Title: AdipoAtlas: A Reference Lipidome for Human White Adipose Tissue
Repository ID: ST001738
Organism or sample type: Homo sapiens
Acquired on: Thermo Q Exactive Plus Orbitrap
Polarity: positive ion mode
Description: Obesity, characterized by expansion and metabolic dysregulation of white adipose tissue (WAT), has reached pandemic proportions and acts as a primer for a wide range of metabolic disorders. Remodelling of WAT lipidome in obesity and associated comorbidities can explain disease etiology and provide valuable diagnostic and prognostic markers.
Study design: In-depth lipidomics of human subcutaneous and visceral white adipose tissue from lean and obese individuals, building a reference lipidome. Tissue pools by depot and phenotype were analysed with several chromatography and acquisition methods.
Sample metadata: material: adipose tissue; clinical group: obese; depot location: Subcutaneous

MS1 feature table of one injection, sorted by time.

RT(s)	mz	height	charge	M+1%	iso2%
396	768.552	1.8e6	2	48	-
396	774.638	1.5e6	1	48	-
396	704.558	1.3e6	1	56	16
396	774.588	8.7e5	-	-	-
396	792.569	6.3e5	-	-	-
396	758.062	6.2e5	-	-	-
396	1149.347	4.0e5	-	-	-
396	1158.868	3.9e5	-	-	-
396	188.401	3.4e5	-	-	-
396	1147.372	2.4e5	2	116	-
397	769.557	1.3e6	-	-	-
397	396.284	8.2e5	-	-	-
397	752.520	7.5e5	1	66	-
397	776.073	5.5e5	-	-	-
397	857.598	5.4e5	1	54	-
397	1136.337	3.1e5	2	80	-
397	1145.859	2.3e5	2	166	-
397	712.525	9.2e5	1	31	-
397	765.065	3.4e5	-	-	-
397	851.581	3.2e5	-	-	-
397	802.667	3.0e5	-	-	-
397	1148.339	2.6e5	-	-	-
397	739.597	2.6e5	-	-	-
398	385.754	7.7e5	2	47	-
398	770.509	7.5e5	1	46	-
398	765.543	5.5e5	2	94	-
398	766.072	5.3e5	-	-	-
398	756.044	4.3e5	-	-	-
398	774.530	3.2e5	-	-	-
398	183.136	3.2e5	-	-	-
398	764.535	2.7e5	2	76	-
398	734.613	2.6e5	-	-	-
398	754.074	2.2e5	-	-	-
398	515.007	2.1e5	-	-	-
398	770.061	8.8e5	-	-	-
398	836.538	4.6e5	1	46	-
398	392.780	4.1e5	-	-	-
398	531.827	3.0e5	-	-	-
399	745.054	5.7e5	-	-	-
399	399.788	2.0e5	-	-	-
399	832.537	5.0e5	-	-	-
399	407.275	2.6e5	-	-	-
399	830.521	2.5e5	-	-	-
400	718.539	1.5e6	1	65	-
400	759.069	5.8e5	-	-	-
400	183.640	4.3e5	-	-	-
400	387.264	4.2e5	2	45	-
400	158.978	3.7e5	-	-	-
400	755.037	2.6e5	-	-	-
400	740.521	2.0e5	-	-	-
400	183.891	2.0e5	-	-	-
400	742.536	1.6e6	1	43	-
400	772.525	1.4e6	1	46	-
400	757.053	8.4e5	-	-	-
400	838.555	8.2e5	-	-	-
400	746.062	5.4e5	-	-	-
400	531.325	4.1e5	-	-	-
400	730.573	2.9e5	1	48	-
400	393.282	2.6e5	-	-	-
400	1135.333	2.3e5	-	-	-
400	487.791	2.1e5	-	-	-
401	175.985	1.6e6	-	-	-
401	544.357	5.4e5	3	76	-
401	752.535	4.4e5	2	97	-
401	808.020	4.3e5	-	-	-
401	395.767	3.2e5	-	-	-
401	822.601	2.5e5	-	-	-
401	798.563	2.3e5	-	-	-
401	748.622	1.2e6	1	63	21
401	726.505	4.5e5	1	69	-
401	752.029	2.1e5	-	-	-
402	386.762	8.2e5	-	-	-
402	199.189	7.6e5	-	-	-
402	810.523	4.1e5	-	-	-
402	839.558	3.7e5	-	-	-
402	830.034	3.7e5	-	-	-
402	1135.835	3.3e5	-	-	-
402	430.228	2.9e5	-	-	-
402	833.541	2.8e5	-	-	-
402	804.506	2.2e5	-	-	-
402	800.580	2.2e5	-	-	-
402	739.527	2.1e5	2	79	-
402	741.527	2.3e5	-	-	-
402	732.046	2.2e5	-	-	-
403	180.978	2.5e6	-	-	-
403	496.304	9.9e5	1	25	-
403	743.037	4.1e5	-	-	-
403	235.118	2.5e5	-	-	-
403	291.075	6.0e5	-	-	-
403	807.519	5.7e5	-	-	-
403	313.066	3.6e5	-	-	-
403	182.118	2.1e5	-	-	-
404	706.573	1.0e6	1	46	13
404	298.186	8.5e5	-	-	-
404	692.523	7.8e5	1	50	-
404	291.084	5.5e5	-	-	-
404	744.494	3.7e5	1	52	-
404	372.746	3.7e5	3	45	-
404	487.299	3.0e5	2	48	-
404	772.549	2.9e5	1	45	-
404	379.095	2.6e5	-	-	-
404	297.092	2.2e6	1	11	-
404	379.772	4.1e5	2	39	-
405	201.997	2.2e5	-	-	-
405	200.947	2.0e5	-	-	-
405	829.532	3.7e5	-	-	-
405	694.565	3.3e5	-	-	-
405	728.556	2.5e5	1	48	-
405	426.988	2.1e5	-	-	-
406	362.957	3.6e5	-	-	-
406	202.969	2.2e5	-	-	-
406	324.699	1.9e5	-	-	-
406	796.546	1.9e5	1	61	-
407	178.144	2.1e6	1	8	-
407	678.507	1.7e6	1	43	9
407	344.985	6.9e5	1	15	-
407	714.541	6.4e5	1	51	-
407	496.806	4.7e5	-	-	-
407	156.042	4.4e5	-	-	-
407	776.580	4.2e5	1	42	-
407	700.489	2.9e5	-	-	-
407	161.968	3.8e5	-	-	-
408	159.970	2.6e6	-	-	-
408	498.782	2.0e5	-	-	-
408	262.982	1.9e6	-	-	-
408	774.565	4.4e5	1	50	-
409	176.983	3.6e5	-	-	-
410	247.004	3.7e5	-	-	-
410	282.950	3.4e5	-	-	-
410	519.321	3.0e5	-	-	-
411	158.973	1.1e6	-	-	-
411	153.114	2.1e5	-	-	-
412	193.986	4.2e5	-	-	-
413	518.318	1.4e6	-	-	-
413	203.996	4.3e5	-	-	-
413	785.506	4.1e5	2	72	-
413	529.682	2.1e5	3	88	-
414	520.795	2.9e5	-	-	-
414	786.509	2.0e5	-	-	-
414	199.999	1.3e6	-	-	-
414	280.954	8.8e5	-	-	-
414	297.991	3.7e5	-	-	-
414	320.958	2.0e5	-	-	-
415	199.039	2.4e6	-	-	-
415	222.005	1.3e6	-	-	-
415	183.062	1.0e6	1	8	-
415	202.994	6.8e5	-	-	-
415	298.347	2.1e5	-	-	-
415	235.012	2.0e5	-	-	-
415	175.985	1.8e6	-	-	-
415	198.989	8.5e5	1	6	-
415	245.079	2.7e5	-	-	-
415	173.079	2.6e5	-	-	-
416	171.149	5.4e5	-	-	-
416	179.035	3.0e5	-	-	-
416	239.978	2.5e5	-	-	-
417	177.981	7.8e5	-	-	-
418	162.969	5.3e5	-	-	-
418	217.050	5.3e5	1	11	-
418	159.031	2.9e5	-	-	-
418	511.328	2.6e5	2	73	-
418	256.965	2.3e5	-	-	-
418	274.975	2.0e5	-	-	-
420	223.097	3.2e5	1	16	-
421	559.033	4.9e5	3	93	-
421	474.291	2.9e5	1	22	-
421	790.559	2.2e5	1	38	-
421	157.084	3.1e5	-	-	-
421	315.964	2.5e5	-	-	-
422	542.808	2.6e5	-	-	-
423	165.051	2.4e6	1	8	-
423	200.023	2.2e5	-	-	-
424	222.055	2.0e5	-	-	-
425	211.013	1.1e6	-	-	-
425	545.286	2.2e5	-	-	-
425	523.273	2.0e5	-	-	-
425	176.023	9.2e5	-	-	-
425	201.072	4.2e5	-	-	-
425	166.084	3.3e5	-	-	-
425	159.016	2.2e5	-	-	-
426	158.154	8.8e5	-	-	-
426	214.085	4.9e5	-	-	-
426	553.339	2.5e5	2	77	-
427	177.055	6.1e5	-	-	-
428	338.968	2.0e5	-	-	-
428	186.996	1.2e6	-	-	-
429	212.074	1.5e6	-	-	-
429	518.819	7.5e5	-	-	-
429	162.113	3.9e5	-	-	-
429	235.913	2.4e5	-	-	-
431	180.979	2.6e6	1	5	-
431	167.049	4.1e5	-	-	-
431	189.074	3.4e5	-	-	-
431	341.119	1.3e6	1	13	-
432	342.212	1.2e6	1	15	-
432	335.110	7.6e5	1	16	-
432	159.030	3.1e5	-	-	-
432	199.189	8.2e5	-	-	-
432	335.102	4.3e5	1	16	15
432	357.092	1.9e5	-	-	-
